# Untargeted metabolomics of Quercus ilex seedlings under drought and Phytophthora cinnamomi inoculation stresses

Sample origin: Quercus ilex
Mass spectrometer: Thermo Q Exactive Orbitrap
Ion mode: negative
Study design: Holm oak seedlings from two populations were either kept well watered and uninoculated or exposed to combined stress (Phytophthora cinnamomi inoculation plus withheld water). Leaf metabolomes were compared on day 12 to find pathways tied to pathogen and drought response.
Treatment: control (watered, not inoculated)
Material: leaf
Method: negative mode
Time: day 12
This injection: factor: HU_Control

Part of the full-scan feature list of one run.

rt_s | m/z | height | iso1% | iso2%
353 | 677.1848 | 1.0e6 | 36 | -
354 | 489.1620 | 1.5e6 | 23 | -
354 | 447.1870 | 1.3e6 | 22 | -
354 | 397.1500 | 8.4e5 | 18 | -
354 | 136.9912 | 1.9e6 | - | -
354 | 631.2401 | 1.1e6 | 42 | -
354 | 455.1769 | 4.6e6 | 20 | -
354 | 523.1638 | 2.0e6 | 21 | -
354 | 595.2011 | 9.6e5 | - | -
354 | 381.1318 | 1.5e6 | 20 | 28
355 | 443.1322 | 7.8e6 | 20 | -
355 | 465.1145 | 2.0e6 | 15 | -
355 | 481.1303 | 1.9e6 | 21 | -
355 | 713.2996 | 9.1e5 | 35 | -
355 | 467.1668 | 4.5e6 | 27 | 6
355 | 691.3177 | 1.7e6 | 37 | -
355 | 435.2239 | 1.1e6 | - | -
355 | 569.2234 | 1.1e6 | 37 | -
355 | 445.0803 | 9.7e5 | 25 | -
355 | 809.3812 | 9.1e5 | 38 | -
355 | 355.1483 | 8.5e6 | 14 | 3
355 | 241.1557 | 6.1e6 | 13 | -
355 | 577.2111 | 5.9e6 | 30 | -
355 | 130.9440 | 4.2e6 | - | -
355 | 527.2339 | 2.5e6 | 25 | -
355 | 477.1037 | 1.9e6 | 26 | -
355 | 499.1956 | 1.2e6 | 25 | -
356 | 561.1953 | 1.6e6 | 27 | -
356 | 173.0817 | 1.2e6 | - | -
356 | 639.2056 | 9.2e5 | 48 | -
356 | 669.1949 | 8.6e5 | 31 | -
356 | 591.0964 | 8.3e5 | 28 | -
356 | 463.2182 | 1.8e6 | 24 | -
356 | 497.1663 | 1.8e6 | 32 | -
356 | 695.5071 | 1.4e6 | 39 | -
356 | 435.0932 | 1.0e6 | 19 | -
356 | 567.2654 | 7.6e6 | 27 | 7
356 | 130.9440 | 4.3e6 | - | -
356 | 611.2552 | 3.2e6 | 30 | -
356 | 131.0712 | 1.6e6 | - | -
356 | 607.2236 | 1.2e6 | 29 | -
356 | 443.1549 | 1.1e6 | 22 | 75
356 | 574.2249 | 9.7e5 | 29 | -
356 | 465.1976 | 8.7e5 | - | -
356 | 467.1195 | 7.7e5 | - | -
357 | 461.1641 | 6.6e6 | 20 | 4
357 | 629.1144 | 4.7e6 | 34 | 11
357 | 743.1074 | 1.3e6 | 40 | -
357 | 473.1654 | 1.2e6 | - | -
358 | 137.0242 | 5.8e6 | 9 | -
358 | 635.0806 | 1.6e6 | 31 | -
358 | 429.1529 | 9.3e5 | - | -
358 | 697.0802 | 2.1e6 | 32 | -
358 | 713.0967 | 7.5e6 | 34 | 9
358 | 391.1608 | 5.0e6 | 21 | -
358 | 593.2083 | 1.7e6 | - | -
359 | 547.1797 | 2.2e6 | 27 | 7
359 | 621.0856 | 2.1e6 | 33 | 9
359 | 597.0883 | 1.3e6 | 34 | -
359 | 567.2080 | 1.2e6 | 26 | -
359 | 563.1952 | 9.1e5 | 26 | -
359 | 372.2500 | 2.9e6 | 21 | -
359 | 547.0702 | 1.7e6 | 29 | -
359 | 136.9912 | 9.8e5 | - | -
359 | 501.0651 | 9.3e5 | 19 | -
359 | 569.1617 | 8.3e5 | - | -
359 | 440.2375 | 1.6e6 | 17 | -
359 | 649.2497 | 1.1e6 | 37 | -
359 | 518.1933 | 1.1e6 | 18 | -
359 | 553.2285 | 8.9e5 | 32 | -
360 | 589.2296 | 1.7e6 | 33 | -
360 | 603.2444 | 5.4e6 | 35 | 10
360 | 361.1502 | 2.4e6 | 22 | -
360 | 525.1605 | 9.5e5 | 32 | 21
360 | 597.2761 | 2.8e6 | 29 | 9
360 | 625.2133 | 1.0e6 | 40 | -
360 | 467.1769 | 9.5e5 | 24 | -
361 | 521.1847 | 5.1e6 | 22 | 3
361 | 505.1696 | 1.6e6 | 22 | -
361 | 443.1686 | 9.5e5 | 21 | -
361 | 367.1524 | 7.8e5 | - | -
361 | 445.1689 | 4.5e6 | 25 | -
361 | 533.1271 | 1.4e6 | 32 | -
361 | 477.1400 | 1.1e6 | 33 | -
361 | 419.1345 | 1.3e6 | 32 | -
362 | 473.1299 | 2.1e6 | 29 | -
362 | 511.2395 | 4.1e6 | 26 | -
362 | 583.1664 | 1.0e6 | 29 | -
362 | 423.2963 | 1.5e6 | 23 | -
362 | 579.2272 | 1.1e6 | 30 | -
362 | 131.0712 | 9.3e5 | - | -
363 | 471.1868 | 2.6e6 | 28 | -
363 | 417.1401 | 1.8e6 | 23 | -
363 | 539.1741 | 1.2e6 | 27 | -
363 | 173.0817 | 8.9e5 | - | -
363 | 591.1506 | 4.2e6 | 34 | 8
363 | 403.1607 | 1.2e6 | 23 | -
363 | 503.0963 | 1.1e6 | 28 | -
363 | 579.1118 | 8.2e5 | 31 | -
364 | 549.1011 | 8.1e6 | 29 | 6
